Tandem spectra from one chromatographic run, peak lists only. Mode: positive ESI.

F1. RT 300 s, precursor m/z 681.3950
103.079 = 307 / 109.102 = 297 / 158.077 = 326 / 184.071 = 885 / 227.130 = 297 / 267.120 = 578 / 296.125 = 307 / 335.210 = 351 / 352.220 = 316 / 363.211 = 440 / 403.215 = 356 / 430.249 = 321 / 433.263 = 326 / 435.202 = 371 / 437.212 = 504 / 438.214 = 302 / 493.243 = 999 / 523.320 = 356 / 548.312 = 336 / 636.384 = 316 / 679.367 = 484 / 679.451 = 376

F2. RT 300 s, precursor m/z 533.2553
107.048 = 512 / 131.086 = 370 / 132.054 = 414 / 133.064 = 458 / 145.067 = 502 / 147.082 = 424 / 167.072 = 795 / 181.101 = 375 / 192.073 = 424 / 195.082 = 453 / 233.113 = 366 / 249.084 = 409 / 273.194 = 390 / 295.131 = 999 / 333.202 = 375 / 337.140 = 453 / 345.246 = 385 / 417.223 = 395 / 417.269 = 395 / 452.291 = 453 / 531.288 = 527 / 531.360 = 956

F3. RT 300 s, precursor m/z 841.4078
107.084 = 400 / 119.084 = 475 / 147.084 = 400 / 184.073 = 382 / 195.118 = 329 / 213.132 = 422 / 220.126 = 422 / 227.127 = 391 / 245.126 = 355 / 279.172 = 369 / 318.186 = 480 / 399.225 = 378 / 413.181 = 329 / 421.185 = 355 / 481.208 = 435 / 541.248 = 666 / 661.273 = 351 / 721.299 = 831 / 722.285 = 413 / 781.321 = 999 / 782.331 = 364 / 839.458 = 342

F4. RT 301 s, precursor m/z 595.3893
125.093 = 397 / 160.121 = 337 / 195.103 = 333 / 211.094 = 341 / 227.125 = 350 / 229.142 = 350 / 267.121 = 367 / 269.124 = 282 / 291.189 = 329 / 293.173 = 350 / 309.171 = 312 / 351.208 = 598 / 353.233 = 529 / 391.213 = 286 / 407.236 = 427 / 409.227 = 563 / 409.264 = 337 / 421.221 = 282 / 495.254 = 333 / 496.270 = 350 / 593.270 = 303 / 593.328 = 999

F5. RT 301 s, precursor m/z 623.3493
119.084 = 288 / 124.046 = 204 / 135.087 = 211 / 141.133 = 230 / 159.074 = 219 / 171.097 = 299 / 181.126 = 208 / 209.077 = 940 / 211.099 = 270 / 267.159 = 303 / 281.147 = 211 / 423.244 = 226 / 435.199 = 999 / 436.118 = 215 / 437.214 = 441 / 438.216 = 233 / 475.256 = 255 / 620.368 = 426 / 620.418 = 248 / 621.266 = 277 / 621.323 = 310 / 621.372 = 470

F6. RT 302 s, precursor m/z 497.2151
117.069 = 129 / 121.101 = 119 / 123.080 = 159 / 133.106 = 147 / 137.138 = 131 / 144.082 = 140 / 171.009 = 138 / 211.104 = 147 / 213.052 = 119 / 233.075 = 365 / 234.084 = 166 / 241.090 = 122 / 241.136 = 133 / 251.138 = 140 / 261.109 = 180 / 270.199 = 136 / 277.073 = 178 / 317.172 = 122 / 381.092 = 999 / 382.099 = 302 / 411.247 = 124 / 495.325 = 178

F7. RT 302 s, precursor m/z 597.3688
107.086 = 81 / 125.097 = 247 / 149.092 = 86 / 153.091 = 85 / 171.101 = 186 / 183.097 = 93 / 189.108 = 80 / 211.095 = 266 / 212.098 = 145 / 227.126 = 262 / 245.140 = 101 / 249.113 = 109 / 351.213 = 169 / 379.196 = 95 / 387.243 = 91 / 409.219 = 595 / 410.223 = 160 / 411.231 = 97 / 437.217 = 282 / 439.227 = 101 / 594.334 = 155 / 595.342 = 999

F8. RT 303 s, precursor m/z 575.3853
97.101 = 323 / 107.087 = 530 / 109.102 = 236 / 125.096 = 907 / 143.103 = 233 / 153.091 = 360 / 171.102 = 999 / 172.103 = 218 / 227.128 = 803 / 245.140 = 371 / 259.171 = 191 / 293.210 = 204 / 363.116 = 231 / 363.209 = 290 / 369.226 = 679 / 370.233 = 245 / 387.235 = 539 / 388.240 = 194 / 397.224 = 249 / 415.234 = 269 / 539.320 = 359 / 557.344 = 270

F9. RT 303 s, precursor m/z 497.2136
95.087 = 472 / 111.013 = 500 / 129.053 = 663 / 152.079 = 490 / 193.119 = 917 / 211.072 = 772 / 216.828 = 481 / 221.050 = 490 / 227.102 = 490 / 233.083 = 799 / 239.153 = 554 / 240.143 = 481 / 256.173 = 554 / 261.111 = 690 / 275.130 = 645 / 277.071 = 853 / 277.181 = 508 / 307.072 = 500 / 381.098 = 999 / 405.305 = 500 / 482.323 = 554 / 495.298 = 790

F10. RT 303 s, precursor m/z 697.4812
143.082 = 447 / 145.100 = 349 / 163.112 = 390 / 171.111 = 317 / 175.109 = 370 / 197.128 = 361 / 227.126 = 321 / 245.134 = 264 / 255.140 = 329 / 274.333 = 268 / 348.186 = 260 / 379.222 = 313 / 383.175 = 284 / 389.180 = 345 / 402.184 = 361 / 437.276 = 264 / 509.323 = 999 / 510.338 = 357 / 665.393 = 304 / 694.441 = 426 / 695.328 = 264 / 695.375 = 540

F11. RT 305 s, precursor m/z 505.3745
63.057 = 162 / 87.123 = 162 / 106.998 = 175 / 125.092 = 178 / 132.059 = 178 / 135.083 = 256 / 149.059 = 165 / 183.095 = 248 / 191.104 = 221 / 193.124 = 159 / 227.063 = 202 / 235.128 = 154 / 261.153 = 205 / 288.132 = 184 / 307.155 = 157 / 317.170 = 624 / 318.178 = 216 / 485.061 = 173 / 485.295 = 189 / 486.327 = 213 / 487.339 = 275 / 503.333 = 999

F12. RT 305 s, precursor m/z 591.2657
94.038 = 134 / 122.035 = 164 / 131.049 = 214 / 137.061 = 999 / 138.064 = 130 / 143.053 = 165 / 143.085 = 183 / 151.075 = 203 / 160.054 = 242 / 161.060 = 130 / 171.077 = 290 / 175.075 = 342 / 177.050 = 176 / 189.090 = 212 / 203.104 = 192 / 205.051 = 765 / 247.063 = 397 / 349.196 = 158 / 353.195 = 123 / 377.193 = 134 / 589.343 = 293 / 589.398 = 251

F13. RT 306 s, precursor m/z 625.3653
107.084 = 99 / 117.070 = 67 / 125.095 = 142 / 161.095 = 59 / 171.100 = 92 / 184.076 = 66 / 191.110 = 67 / 211.094 = 532 / 212.099 = 127 / 227.128 = 324 / 228.135 = 72 / 251.128 = 74 / 309.212 = 62 / 337.092 = 49 / 415.234 = 132 / 437.214 = 999 / 438.218 = 341 / 439.224 = 131 / 440.215 = 57 / 451.231 = 71 / 623.299 = 114 / 623.363 = 106

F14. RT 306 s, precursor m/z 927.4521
95.047 = 413 / 107.047 = 381 / 117.070 = 505 / 141.068 = 578 / 161.100 = 417 / 167.081 = 341 / 209.115 = 526 / 219.148 = 385 / 221.132 = 421 / 263.127 = 305 / 269.161 = 305 / 365.218 = 513 / 387.192 = 325 / 547.364 = 397 / 567.254 = 401 / 687.304 = 381 / 747.321 = 601 / 807.343 = 562 / 808.340 = 405 / 867.364 = 999 / 868.361 = 714 / 923.007 = 943

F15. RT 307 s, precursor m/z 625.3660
91.056 = 44 / 93.073 = 76 / 97.100 = 76 / 125.097 = 146 / 135.076 = 53 / 153.087 = 41 / 163.113 = 43 / 171.099 = 87 / 211.094 = 495 / 212.099 = 88 / 213.094 = 42 / 227.129 = 191 / 245.141 = 41 / 251.152 = 41 / 267.118 = 46 / 415.233 = 165 / 416.229 = 44 / 437.213 = 999 / 438.218 = 273 / 439.218 = 104 / 622.404 = 42 / 623.349 = 76

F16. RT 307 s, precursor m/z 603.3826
97.102 = 114 / 107.084 = 156 / 125.097 = 494 / 135.080 = 86 / 153.090 = 241 / 171.101 = 723 / 172.106 = 78 / 227.128 = 999 / 228.132 = 99 / 245.136 = 144 / 379.212 = 86 / 397.222 = 550 / 398.222 = 138 / 415.231 = 431 / 416.235 = 151 / 549.303 = 72 / 567.310 = 99 / 568.312 = 68 / 585.325 = 123 / 586.330 = 69 / 601.368 = 110 / 603.383 = 95

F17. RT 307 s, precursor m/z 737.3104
79.883 = 448 / 133.099 = 727 / 177.059 = 478 / 177.098 = 654 / 199.035 = 999 / 201.086 = 536 / 218.868 = 456 / 227.137 = 691 / 249.116 = 544 / 267.114 = 595 / 276.194 = 580 / 333.175 = 566 / 359.727 = 595 / 363.187 = 514 / 421.215 = 698 / 437.201 = 485 / 537.287 = 500 / 604.391 = 632 / 733.456 = 588 / 735.359 = 904 / 735.426 = 735 / 735.496 = 735

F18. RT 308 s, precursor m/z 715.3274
105.070 = 51 / 113.095 = 51 / 117.032 = 205 / 133.065 = 80 / 137.061 = 234 / 138.062 = 70 / 145.029 = 594 / 145.063 = 51 / 146.033 = 175 / 149.058 = 114 / 151.040 = 49 / 173.097 = 56 / 175.074 = 69 / 177.054 = 999 / 178.058 = 102 / 187.078 = 47 / 189.092 = 52 / 203.107 = 64 / 205.046 = 71 / 209.116 = 49 / 713.383 = 56 / 713.426 = 77

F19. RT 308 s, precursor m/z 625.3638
99.963 = 105 / 125.098 = 141 / 143.103 = 159 / 149.102 = 102 / 167.108 = 123 / 171.100 = 172 / 177.088 = 110 / 193.122 = 105 / 201.163 = 118 / 209.119 = 125 / 211.093 = 483 / 227.128 = 165 / 243.113 = 100 / 245.136 = 118 / 250.114 = 104 / 293.217 = 120 / 415.239 = 120 / 437.212 = 999 / 438.207 = 144 / 438.215 = 138 / 439.225 = 198 / 623.346 = 293

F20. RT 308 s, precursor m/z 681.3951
91.059 = 138 / 95.083 = 175 / 107.087 = 292 / 163.110 = 153 / 171.105 = 239 / 184.078 = 328 / 227.120 = 196 / 233.086 = 126 / 267.117 = 239 / 268.121 = 172 / 305.137 = 360 / 378.219 = 130 / 437.205 = 200 / 438.218 = 151 / 465.255 = 128 / 493.241 = 999 / 494.245 = 241 / 495.241 = 132 / 653.407 = 132 / 679.339 = 205 / 679.346 = 132 / 679.405 = 172

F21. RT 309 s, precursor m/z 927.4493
105.066 = 319 / 135.081 = 374 / 145.096 = 323 / 159.120 = 378 / 169.104 = 417 / 207.112 = 326 / 217.132 = 433 / 220.126 = 326 / 221.124 = 503 / 238.131 = 315 / 268.919 = 362 / 351.228 = 295 / 375.200 = 358 / 567.263 = 413 / 627.279 = 338 / 687.300 = 397 / 747.314 = 452 / 807.344 = 736 / 867.360 = 999 / 868.363 = 567 / 923.013 = 775 / 925.593 = 299

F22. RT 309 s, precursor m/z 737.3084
127.086 = 406 / 137.059 = 382 / 145.027 = 523 / 151.070 = 358 / 161.095 = 394 / 163.111 = 764 / 167.110 = 364 / 171.076 = 523 / 177.053 = 999 / 193.122 = 711 / 199.037 = 364 / 211.109 = 411 / 217.077 = 541 / 351.213 = 582 / 543.199 = 787 / 551.306 = 376 / 564.363 = 417 / 705.444 = 447 / 734.411 = 441 / 734.430 = 441 / 734.480 = 406 / 735.475 = 364

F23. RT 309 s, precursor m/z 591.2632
122.034 = 248 / 131.050 = 225 / 137.060 = 999 / 143.088 = 290 / 145.061 = 272 / 161.058 = 256 / 163.075 = 230 / 164.081 = 212 / 165.093 = 225 / 171.083 = 358 / 175.073 = 429 / 189.091 = 949 / 193.118 = 256 / 203.107 = 515 / 205.049 = 628 / 206.046 = 400 / 247.063 = 570 / 279.152 = 241 / 407.192 = 230 / 551.376 = 212 / 589.347 = 298 / 589.397 = 259

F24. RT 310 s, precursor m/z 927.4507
93.069 = 427 / 141.067 = 524 / 145.102 = 692 / 149.095 = 548 / 157.108 = 644 / 171.119 = 415 / 199.112 = 505 / 205.101 = 403 / 223.098 = 445 / 259.164 = 457 / 305.191 = 560 / 366.197 = 470 / 434.952 = 529 / 567.253 = 439 / 628.278 = 451 / 747.322 = 505 / 807.339 = 740 / 867.363 = 999 / 868.370 = 776 / 922.995 = 752 / 923.545 = 475 / 924.005 = 529

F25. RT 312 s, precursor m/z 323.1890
103.055 = 212 / 105.069 = 452 / 107.049 = 478 / 115.054 = 570 / 118.041 = 227 / 128.061 = 244 / 129.070 = 226 / 131.049 = 438 / 133.064 = 463 / 141.069 = 188 / 144.056 = 207 / 145.065 = 371 / 146.073 = 178 / 151.076 = 418 / 157.064 = 202 / 161.060 = 999 / 162.064 = 219 / 175.076 = 181 / 176.083 = 873 / 177.090 = 315 / 178.080 = 201 / 189.090 = 287

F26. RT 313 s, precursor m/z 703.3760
145.097 = 38 / 166.097 = 38 / 184.074 = 50 / 187.110 = 48 / 211.091 = 64 / 226.128 = 49 / 269.111 = 37 / 323.177 = 42 / 345.201 = 56 / 363.157 = 999 / 363.209 = 89 / 364.158 = 228 / 365.133 = 101 / 365.162 = 97 / 365.232 = 51 / 366.144 = 51 / 381.169 = 38 / 389.238 = 41 / 407.246 = 45 / 519.331 = 44 / 657.404 = 41 / 701.464 = 72

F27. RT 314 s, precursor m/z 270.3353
66.040 = 143 / 100.069 = 157 / 108.899 = 181 / 116.137 = 143 / 123.076 = 102 / 124.901 = 92 / 142.073 = 123 / 151.058 = 198 / 156.175 = 136 / 158.189 = 999 / 159.187 = 153 / 165.127 = 126 / 168.979 = 116 / 175.072 = 85 / 186.045 = 112 / 205.123 = 109 / 211.824 = 92 / 220.911 = 92 / 225.215 = 211 / 254.293 = 109 / 268.235 = 102

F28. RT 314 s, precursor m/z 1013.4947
143.082 = 373 / 157.099 = 428 / 167.082 = 580 / 195.116 = 373 / 221.123 = 318 / 247.149 = 479 / 317.171 = 350 / 391.230 = 493 / 549.357 = 359 / 653.289 = 483 / 713.293 = 465 / 714.330 = 580 / 773.330 = 382 / 774.333 = 327 / 833.351 = 539 / 834.360 = 368 / 835.365 = 373 / 893.366 = 387 / 894.389 = 405 / 953.393 = 999 / 954.410 = 631 / 1013.501 = 437

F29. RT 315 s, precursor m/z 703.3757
107.047 = 203 / 135.085 = 196 / 156.103 = 203 / 165.117 = 206 / 175.113 = 230 / 184.073 = 277 / 221.109 = 240 / 253.140 = 203 / 279.157 = 398 / 279.193 = 189 / 305.093 = 203 / 308.133 = 189 / 365.147 = 304 / 393.231 = 243 / 405.201 = 236 / 405.233 = 310 / 406.230 = 240 / 447.319 = 260 / 539.331 = 219 / 547.322 = 257 / 701.376 = 999 / 703.384 = 331

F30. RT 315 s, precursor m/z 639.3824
121.066 = 520 / 123.080 = 416 / 139.109 = 463 / 149.096 = 562 / 163.111 = 359 / 171.101 = 583 / 193.118 = 427 / 195.137 = 531 / 211.095 = 577 / 225.104 = 427 / 227.124 = 781 / 259.147 = 468 / 281.147 = 385 / 337.235 = 390 / 437.217 = 541 / 451.225 = 999 / 452.237 = 505 / 521.226 = 427 / 581.254 = 364 / 636.362 = 359 / 637.360 = 526 / 637.393 = 557

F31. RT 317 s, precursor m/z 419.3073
119.085 = 409 / 121.102 = 409 / 136.125 = 393 / 137.020 = 393 / 139.074 = 516 / 149.102 = 385 / 167.141 = 409 / 176.119 = 540 / 181.080 = 418 / 186.096 = 459 / 189.109 = 532 / 202.135 = 475 / 203.131 = 409 / 227.123 = 426 / 233.123 = 426 / 248.021 = 418 / 267.893 = 401 / 268.069 = 434 / 309.177 = 434 / 349.289 = 409 / 388.692 = 409 / 417.267 = 999

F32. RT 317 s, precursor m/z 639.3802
99.045 = 407 / 109.103 = 434 / 121.099 = 393 / 129.003 = 400 / 145.100 = 916 / 173.093 = 517 / 241.142 = 517 / 259.168 = 503 / 291.207 = 413 / 313.109 = 400 / 365.168 = 420 / 377.228 = 462 / 395.204 = 489 / 409.213 = 469 / 437.207 = 434 / 451.224 = 999 / 495.263 = 537 / 511.240 = 407 / 533.367 = 420 / 636.348 = 427 / 637.321 = 524 / 637.384 = 716

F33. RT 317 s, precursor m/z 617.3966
91.055 = 328 / 93.074 = 360 / 119.088 = 444 / 126.097 = 317 / 138.100 = 301 / 159.111 = 375 / 167.123 = 322 / 171.102 = 460 / 185.116 = 460 / 207.107 = 312 / 227.127 = 565 / 241.147 = 344 / 291.201 = 344 / 333.203 = 380 / 335.180 = 455 / 335.226 = 423 / 349.186 = 602 / 411.245 = 349 / 445.251 = 370 / 614.343 = 402 / 615.273 = 402 / 615.353 = 999

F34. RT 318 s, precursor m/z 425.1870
105.028 = 745 / 109.027 = 931 / 112.042 = 779 / 120.094 = 880 / 132.091 = 779 / 139.027 = 847 / 154.097 = 999 / 160.985 = 779 / 161.066 = 931 / 189.136 = 728 / 193.122 = 745 / 200.093 = 829 / 211.066 = 779 / 224.270 = 745 / 247.061 = 965 / 276.204 = 762 / 293.214 = 965 / 295.257 = 779 / 337.235 = 847 / 338.748 = 863 / 360.127 = 762 / 369.142 = 813

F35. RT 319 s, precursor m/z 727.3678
91.053 = 89 / 159.114 = 84 / 201.148 = 150 / 211.097 = 144 / 225.162 = 200 / 227.128 = 94 / 229.119 = 92 / 285.185 = 131 / 337.107 = 185 / 338.103 = 108 / 375.219 = 86 / 411.235 = 999 / 412.242 = 324 / 413.226 = 84 / 413.259 = 114 / 415.203 = 91 / 548.243 = 85 / 607.283 = 128 / 667.290 = 150 / 668.297 = 104 / 723.462 = 137 / 725.392 = 117

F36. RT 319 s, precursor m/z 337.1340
105.032 = 999 / 106.033 = 413 / 121.022 = 319 / 121.064 = 362 / 134.063 = 347 / 143.103 = 449 / 147.980 = 340 / 160.992 = 615 / 179.004 = 572 / 183.022 = 384 / 189.128 = 384 / 193.125 = 355 / 195.034 = 347 / 195.064 = 319 / 197.014 = 688 / 211.034 = 326 / 249.053 = 420 / 261.137 = 319 / 263.937 = 319 / 309.093 = 319 / 313.757 = 326 / 335.204 = 398

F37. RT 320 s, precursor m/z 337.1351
103.055 = 412 / 105.035 = 938 / 120.996 = 421 / 121.031 = 359 / 133.069 = 561 / 147.084 = 342 / 147.982 = 613 / 151.066 = 394 / 151.981 = 368 / 160.985 = 999 / 161.996 = 342 / 163.073 = 368 / 164.983 = 368 / 165.012 = 421 / 165.083 = 526 / 172.117 = 359 / 176.879 = 394 / 178.999 = 386 / 180.006 = 859 / 194.119 = 412 / 198.011 = 368 / 295.155 = 762

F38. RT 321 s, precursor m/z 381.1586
105.065 = 788 / 119.089 = 841 / 121.074 = 929 / 121.853 = 824 / 125.090 = 754 / 137.097 = 754 / 144.097 = 946 / 151.056 = 788 / 151.110 = 964 / 159.114 = 788 / 163.142 = 754 / 165.096 = 736 / 166.089 = 754 / 167.134 = 771 / 179.004 = 701 / 190.888 = 788 / 199.143 = 718 / 211.098 = 718 / 217.162 = 754 / 223.184 = 999 / 243.132 = 894 / 273.195 = 841

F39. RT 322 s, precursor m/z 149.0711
79.887 = 90 / 105.032 = 999 / 106.034 = 189 / 106.068 = 105 / 123.964 = 99 / 132.100 = 64

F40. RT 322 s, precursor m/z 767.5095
97.101 = 348 / 111.079 = 468 / 149.096 = 338 / 161.089 = 430 / 169.085 = 410 / 171.097 = 420 / 184.070 = 333 / 189.128 = 338 / 194.085 = 295 / 211.093 = 618 / 227.122 = 536 / 333.200 = 323 / 336.207 = 290 / 353.230 = 999 / 357.686 = 295 / 437.216 = 502 / 455.221 = 405 / 476.089 = 328 / 579.349 = 787 / 580.353 = 463 / 751.438 = 295 / 765.439 = 801

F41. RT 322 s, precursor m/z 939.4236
101.853 = 130 / 105.067 = 142 / 107.047 = 142 / 153.094 = 245 / 159.117 = 236 / 181.104 = 160 / 195.105 = 133 / 201.124 = 135 / 208.824 = 135 / 209.121 = 150 / 213.127 = 172 / 227.120 = 172 / 239.148 = 142 / 247.126 = 169 / 311.128 = 729 / 325.223 = 130 / 333.200 = 157 / 337.104 = 999 / 338.109 = 295 / 387.205 = 152 / 428.252 = 135 / 452.241 = 182

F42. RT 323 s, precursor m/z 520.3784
109.065 = 184 / 124.998 = 616 / 149.114 = 181 / 181.087 = 190 / 184.073 = 999 / 185.077 = 345 / 190.136 = 190 / 194.109 = 167 / 222.160 = 190 / 251.251 = 176 / 255.140 = 170 / 258.160 = 184 / 275.132 = 164 / 282.115 = 164 / 337.102 = 458 / 338.104 = 268 / 347.217 = 170 / 365.183 = 253 / 367.222 = 187 / 517.317 = 256 / 518.330 = 250 / 518.391 = 170

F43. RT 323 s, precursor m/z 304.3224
77.968 = 107 / 90.048 = 80 / 91.056 = 275 / 107.088 = 72 / 118.063 = 99 / 119.087 = 78 / 131.091 = 105 / 135.041 = 92 / 144.085 = 72 / 152.983 = 82 / 163.109 = 113 / 165.994 = 119 / 173.133 = 72 / 175.098 = 76 / 186.954 = 78 / 189.993 = 88 / 197.047 = 127 / 212.236 = 999 / 213.243 = 105 / 215.057 = 78 / 221.086 = 78 / 243.178 = 78

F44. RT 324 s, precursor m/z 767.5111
109.099 = 284 / 125.096 = 553 / 135.083 = 313 / 137.059 = 343 / 171.101 = 335 / 227.127 = 461 / 229.143 = 247 / 333.187 = 254 / 335.213 = 354 / 347.214 = 280 / 353.212 = 269 / 353.236 = 999 / 411.241 = 557 / 437.211 = 387 / 451.298 = 387 / 472.239 = 310 / 579.348 = 457 / 580.352 = 464 / 751.478 = 339 / 763.494 = 372 / 765.396 = 512 / 765.449 = 715

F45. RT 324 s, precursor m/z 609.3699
101.939 = 98 / 105.075 = 174 / 125.095 = 131 / 143.894 = 102 / 171.098 = 102 / 211.092 = 135 / 218.168 = 89 / 225.118 = 128 / 227.129 = 124 / 249.108 = 105 / 261.137 = 89 / 294.221 = 120 / 296.306 = 91 / 323.157 = 105 / 337.104 = 999 / 338.105 = 322 / 393.261 = 91 / 421.221 = 280 / 422.223 = 97 / 437.213 = 160 / 606.368 = 92 / 607.341 = 183

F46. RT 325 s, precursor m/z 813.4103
105.068 = 517 / 119.086 = 462 / 129.070 = 402 / 135.117 = 492 / 167.092 = 467 / 169.098 = 397 / 171.104 = 628 / 227.130 = 492 / 229.141 = 422 / 251.174 = 412 / 252.184 = 432 / 311.193 = 964 / 329.208 = 412 / 389.233 = 462 / 513.236 = 437 / 633.285 = 437 / 693.300 = 568 / 694.299 = 577 / 753.324 = 803 / 753.334 = 999 / 755.335 = 392 / 811.468 = 517

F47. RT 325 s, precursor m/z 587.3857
97.103 = 321 / 107.084 = 272 / 125.096 = 392 / 153.092 = 220 / 171.101 = 370 / 172.107 = 185 / 227.128 = 999 / 228.128 = 357 / 239.127 = 234 / 347.179 = 234 / 367.166 = 313 / 381.231 = 212 / 397.223 = 278 / 400.242 = 231 / 401.231 = 180 / 415.230 = 218 / 417.224 = 201 / 456.219 = 180 / 551.317 = 204 / 584.311 = 231 / 585.372 = 256 / 587.383 = 433

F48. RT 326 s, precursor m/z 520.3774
98.985 = 65 / 101.116 = 45 / 104.108 = 128 / 107.084 = 61 / 125.000 = 360 / 151.039 = 55 / 166.066 = 56 / 184.073 = 999 / 185.079 = 111 / 225.101 = 48 / 275.131 = 60 / 309.165 = 53 / 337.098 = 56 / 337.277 = 83 / 338.283 = 47 / 379.214 = 48 / 502.339 = 48 / 517.268 = 49 / 517.318 = 64 / 517.386 = 45 / 518.316 = 45 / 518.347 = 51

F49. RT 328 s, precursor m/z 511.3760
107.087 = 520 / 133.013 = 510 / 143.082 = 822 / 145.101 = 999 / 147.113 = 520 / 149.143 = 520 / 156.936 = 582 / 162.092 = 593 / 187.149 = 562 / 200.159 = 510 / 203.117 = 562 / 207.135 = 541 / 210.125 = 531 / 221.130 = 687 / 277.226 = 666 / 289.101 = 562 / 291.741 = 520 / 358.209 = 614 / 380.161 = 541 / 383.250 = 614 / 391.288 = 582 / 509.291 = 520

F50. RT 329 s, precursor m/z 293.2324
93.072 = 145 / 95.050 = 210 / 103.052 = 175 / 105.069 = 453 / 107.052 = 162 / 107.078 = 145 / 108.058 = 162 / 121.103 = 165 / 128.065 = 152 / 132.924 = 155 / 133.953 = 175 / 135.115 = 149 / 147.083 = 168 / 149.107 = 230 / 151.112 = 999 / 165.126 = 178 / 192.147 = 168 / 209.049 = 178 / 221.109 = 149 / 229.192 = 165 / 231.141 = 149 / 237.146 = 155

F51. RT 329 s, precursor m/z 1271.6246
128.067 = 315 / 135.118 = 333 / 181.095 = 319 / 229.108 = 306 / 287.177 = 374 / 299.168 = 333 / 351.205 = 424 / 409.251 = 287 / 529.288 = 506 / 551.624 = 287 / 624.328 = 333 / 649.354 = 278 / 678.385 = 274 / 768.814 = 274 / 851.387 = 365 / 1091.472 = 565 / 1151.486 = 798 / 1152.456 = 306 / 1152.497 = 406 / 1153.485 = 319 / 1211.516 = 999 / 1212.511 = 351

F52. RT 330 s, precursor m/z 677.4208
107.084 = 176 / 121.106 = 99 / 125.095 = 105 / 161.096 = 198 / 163.111 = 173 / 164.116 = 124 / 237.168 = 109 / 277.189 = 115 / 337.100 = 167 / 347.217 = 136 / 357.186 = 111 / 365.130 = 114 / 381.088 = 96 / 390.269 = 130 / 420.232 = 109 / 515.230 = 139 / 515.318 = 999 / 516.324 = 375 / 517.330 = 102 / 674.348 = 122 / 675.329 = 106 / 675.377 = 158

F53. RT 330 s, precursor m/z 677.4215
95.084 = 148 / 109.067 = 135 / 143.089 = 146 / 145.101 = 146 / 152.959 = 117 / 160.995 = 119 / 184.076 = 152 / 211.151 = 135 / 337.112 = 137 / 365.137 = 185 / 367.249 = 170 / 421.342 = 123 / 437.195 = 159 / 491.300 = 119 / 505.305 = 139 / 515.318 = 999 / 516.324 = 384 / 673.419 = 119 / 675.359 = 181 / 675.400 = 225 / 675.437 = 130 / 675.447 = 364

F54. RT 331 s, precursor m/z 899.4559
107.051 = 280 / 107.085 = 320 / 117.069 = 373 / 119.086 = 274 / 121.099 = 287 / 130.074 = 254 / 141.071 = 429 / 168.107 = 356 / 171.120 = 373 / 195.117 = 260 / 209.132 = 290 / 227.129 = 323 / 249.172 = 297 / 337.220 = 399 / 403.206 = 264 / 599.386 = 254 / 600.272 = 290 / 719.341 = 379 / 779.337 = 550 / 839.368 = 999 / 840.376 = 422 / 895.516 = 283

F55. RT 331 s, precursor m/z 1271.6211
91.055 = 415 / 111.082 = 437 / 135.079 = 496 / 165.099 = 459 / 169.101 = 839 / 191.066 = 415 / 207.113 = 496 / 295.172 = 474 / 383.246 = 569 / 611.270 = 459 / 678.404 = 415 / 911.404 = 634 / 1032.446 = 430 / 1091.466 = 503 / 1093.470 = 532 / 1151.551 = 882 / 1152.494 = 518 / 1211.514 = 999 / 1211.666 = 518 / 1212.513 = 459 / 1213.527 = 831 / 1269.519 = 430

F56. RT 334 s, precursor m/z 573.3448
133.105 = 167 / 155.010 = 160 / 191.106 = 214 / 213.177 = 148 / 240.249 = 184 / 245.129 = 240 / 251.141 = 200 / 257.248 = 158 / 261.110 = 231 / 265.149 = 236 / 269.128 = 165 / 275.128 = 226 / 313.273 = 999 / 314.277 = 434 / 317.208 = 177 / 325.198 = 153 / 361.199 = 191 / 362.209 = 181 / 513.349 = 224 / 571.322 = 198 / 571.368 = 229 / 573.351 = 172

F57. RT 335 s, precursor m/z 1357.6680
67.005 = 381 / 133.074 = 453 / 179.096 = 355 / 199.132 = 375 / 315.199 = 460 / 339.224 = 381 / 349.200 = 414 / 354.193 = 348 / 464.283 = 362 / 537.351 = 375 / 563.315 = 368 / 593.325 = 493 / 838.671 = 388 / 1178.490 = 401 / 1237.532 = 763 / 1238.508 = 572 / 1239.514 = 395 / 1297.543 = 999 / 1298.525 = 493 / 1298.573 = 638 / 1299.563 = 546 / 1355.776 = 375

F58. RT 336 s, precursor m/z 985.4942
119.081 = 468 / 121.109 = 657 / 169.105 = 708 / 184.071 = 799 / 195.113 = 611 / 197.131 = 451 / 275.121 = 445 / 281.152 = 474 / 363.224 = 514 / 423.252 = 537 / 518.317 = 999 / 565.287 = 440 / 672.454 = 634 / 747.352 = 451 / 805.347 = 565 / 805.386 = 623 / 865.371 = 702 / 865.383 = 451 / 866.372 = 463 / 925.408 = 708 / 926.405 = 680 / 983.570 = 514

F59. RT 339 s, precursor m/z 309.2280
66.977 = 85 / 109.026 = 181 / 110.040 = 73 / 119.089 = 80 / 120.070 = 143 / 123.044 = 85 / 136.929 = 83 / 141.817 = 77 / 145.094 = 68 / 147.115 = 75 / 165.090 = 999 / 166.096 = 205 / 167.113 = 80 / 177.127 = 82 / 179.145 = 70 / 184.070 = 73 / 197.044 = 73 / 198.072 = 75 / 203.145 = 80 / 229.159 = 93 / 247.126 = 83 / 249.112 = 87

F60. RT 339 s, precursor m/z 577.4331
91.051 = 342 / 107.085 = 373 / 173.099 = 449 / 175.067 = 367 / 177.088 = 342 / 222.018 = 361 / 225.125 = 361 / 231.141 = 342 / 243.209 = 354 / 245.132 = 329 / 262.124 = 329 / 265.137 = 329 / 267.154 = 449 / 275.125 = 550 / 293.214 = 443 / 337.106 = 436 / 375.258 = 411 / 387.289 = 348 / 455.141 = 329 / 561.342 = 417 / 575.311 = 835 / 575.345 = 999

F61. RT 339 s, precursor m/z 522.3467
104.111 = 304 / 155.107 = 310 / 165.127 = 386 / 178.961 = 331 / 183.110 = 304 / 184.074 = 782 / 227.057 = 315 / 240.133 = 310 / 247.142 = 337 / 249.111 = 320 / 249.150 = 402 / 281.207 = 489 / 291.157 = 434 / 460.250 = 429 / 461.263 = 467 / 490.350 = 375 / 503.291 = 310 / 503.337 = 402 / 505.306 = 375 / 506.355 = 320 / 519.324 = 999 / 520.312 = 744

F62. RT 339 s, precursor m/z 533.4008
71.913 = 149 / 107.086 = 234 / 109.068 = 136 / 111.042 = 139 / 152.082 = 134 / 189.147 = 146 / 211.066 = 144 / 233.072 = 221 / 254.115 = 136 / 261.111 = 272 / 267.093 = 157 / 307.093 = 141 / 316.181 = 136 / 321.226 = 139 / 332.197 = 144 / 347.230 = 164 / 375.205 = 216 / 381.193 = 185 / 385.433 = 136 / 416.344 = 157 / 514.350 = 257 / 531.362 = 999

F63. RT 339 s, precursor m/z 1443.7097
129.077 = 361 / 131.096 = 354 / 159.113 = 354 / 196.129 = 389 / 199.115 = 347 / 209.133 = 458 / 256.154 = 354 / 327.098 = 485 / 371.717 = 354 / 471.276 = 361 / 540.943 = 389 / 647.371 = 347 / 845.150 = 347 / 847.511 = 354 / 1205.514 = 437 / 1263.542 = 576 / 1323.557 = 493 / 1383.569 = 999 / 1384.584 = 701 / 1385.555 = 381 / 1385.614 = 381 / 1386.616 = 402

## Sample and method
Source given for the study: LapTop
Acquired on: maXis
Study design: 47 runs from 96-well plate positions, measured on a maXis instrument.
Data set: LapTop v2
Accession: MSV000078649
